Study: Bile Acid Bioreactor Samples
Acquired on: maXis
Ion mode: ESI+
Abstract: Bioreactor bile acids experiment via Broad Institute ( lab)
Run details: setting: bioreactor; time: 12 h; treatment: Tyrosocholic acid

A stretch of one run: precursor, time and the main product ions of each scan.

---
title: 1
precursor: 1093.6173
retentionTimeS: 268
Mz: [229.1528, 230.1685, 245.1045, 344.1805, 345.1906, 472.2408, 585.3403, 926.4949, 927.4924, 936.9368, 971.1710]
I: [9, 5, 6, 100, 14, 10, 9, 29, 13, 6, 7]

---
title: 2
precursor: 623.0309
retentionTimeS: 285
Mz: [289.9405, 291.9402, 329.9578, 331.9517, 351.9596, 393.9713, 395.9742, 413.9776, 415.9732, 455.9883, 457.9836, 475.9939, 477.9915, 540.0065, 541.0089, 558.0178, 623.0328]
I: [4, 5, 4, 7, 6, 18, 4, 12, 12, 22, 7, 18, 45, 89, 12, 28, 100]

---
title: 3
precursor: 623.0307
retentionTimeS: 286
Mz: [290.9275, 311.9507, 331.9543, 351.9599, 373.9630, 393.9692, 413.9750, 415.9743, 455.9847, 457.9845, 475.9948, 477.9899, 478.9873, 540.0058, 541.0075, 558.0168, 623.0308]
I: [4, 4, 8, 7, 4, 19, 14, 14, 13, 5, 20, 34, 4, 88, 10, 33, 100]

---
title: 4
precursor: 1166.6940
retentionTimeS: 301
Mz: [554.3442, 555.3545, 572.3554, 573.3599, 574.3649, 594.3395, 595.3431, 596.3480, 1166.7050]
I: [5, 4, 12, 11, 5, 100, 34, 9, 7]

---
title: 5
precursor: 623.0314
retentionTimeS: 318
Mz: [287.9494, 289.9444, 290.9313, 331.9513, 351.9633, 353.9532, 373.9639, 393.9701, 395.9669, 413.9770, 415.9729, 455.9879, 457.9847, 475.9933, 477.9901, 540.0067, 541.0086, 558.0174, 559.0204, 623.0337]
I: [4, 6, 4, 12, 6, 4, 5, 20, 4, 15, 9, 16, 4, 16, 38, 85, 12, 29, 5, 100]

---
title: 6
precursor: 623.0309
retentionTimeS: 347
Mz: [289.9445, 290.9268, 329.9561, 331.9548, 333.9496, 351.9633, 353.9552, 393.9691, 413.9769, 415.9734, 455.9884, 457.9868, 475.9935, 477.9889, 478.9847, 540.0063, 541.0090, 558.0158, 559.0184, 623.0325]
I: [7, 4, 4, 15, 5, 7, 6, 25, 15, 16, 20, 7, 21, 46, 5, 100, 13, 31, 4, 99]

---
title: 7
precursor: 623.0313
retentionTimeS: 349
Mz: [125.9919, 289.9437, 329.9565, 331.9546, 333.9562, 351.9600, 353.9563, 373.9660, 393.9705, 413.9771, 415.9719, 455.9878, 457.9875, 475.9955, 477.9890, 540.0071, 541.0092, 558.0154, 623.0322]
I: [4, 6, 4, 7, 4, 9, 7, 4, 16, 14, 13, 17, 8, 18, 38, 92, 12, 33, 100]

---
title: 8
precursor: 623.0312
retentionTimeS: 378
Mz: [269.9388, 274.9339, 287.9482, 289.9450, 311.9479, 329.9584, 331.9543, 333.9474, 351.9637, 352.9407, 353.9551, 354.9404, 373.9677, 393.9688, 395.9625, 413.9742, 415.9733, 455.9870, 457.9802, 475.9937, 477.9890, 478.9876, 540.0059, 541.0047, 558.0173, 623.0305]
I: [5, 5, 4, 9, 5, 4, 12, 5, 6, 4, 4, 4, 4, 25, 5, 10, 14, 19, 6, 23, 48, 4, 90, 11, 29, 100]

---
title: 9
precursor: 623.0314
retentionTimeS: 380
Mz: [289.9439, 331.9506, 351.9596, 353.9565, 373.9626, 393.9703, 413.9772, 415.9717, 455.9859, 457.9819, 475.9913, 477.9896, 540.0052, 541.0125, 558.0182, 559.0227, 623.0319]
I: [6, 10, 7, 6, 6, 21, 13, 17, 15, 5, 18, 36, 100, 14, 34, 6, 98]

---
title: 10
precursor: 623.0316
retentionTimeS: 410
Mz: [125.9908, 269.9374, 289.9420, 291.9378, 309.9511, 329.9537, 331.9522, 351.9609, 393.9698, 395.9699, 411.9798, 413.9752, 415.9732, 455.9898, 457.9819, 475.9933, 477.9899, 540.0052, 541.0084, 558.0151, 623.0326]
I: [5, 4, 7, 5, 5, 5, 8, 6, 17, 5, 4, 8, 19, 17, 6, 21, 38, 100, 12, 31, 99]

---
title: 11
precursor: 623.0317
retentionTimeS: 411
Mz: [289.9404, 290.9266, 331.9568, 333.9496, 351.9579, 353.9538, 393.9693, 395.9688, 413.9774, 415.9717, 455.9857, 457.9857, 475.9967, 477.9907, 478.9830, 540.0074, 541.0112, 558.0160, 559.0204, 623.0325]
I: [6, 4, 12, 4, 8, 6, 17, 5, 12, 14, 14, 5, 17, 36, 4, 92, 12, 27, 4, 100]

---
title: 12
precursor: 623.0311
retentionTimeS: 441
Mz: [269.9391, 289.9435, 290.9304, 291.9376, 292.9252, 309.9535, 331.9556, 333.9483, 351.9596, 353.9539, 393.9732, 395.9636, 413.9740, 415.9747, 455.9878, 457.9868, 475.9940, 477.9901, 478.9847, 540.0067, 541.0103, 558.0164, 623.0317]
I: [4, 7, 5, 4, 5, 5, 10, 5, 6, 6, 21, 5, 13, 13, 24, 6, 24, 46, 5, 100, 11, 31, 93]
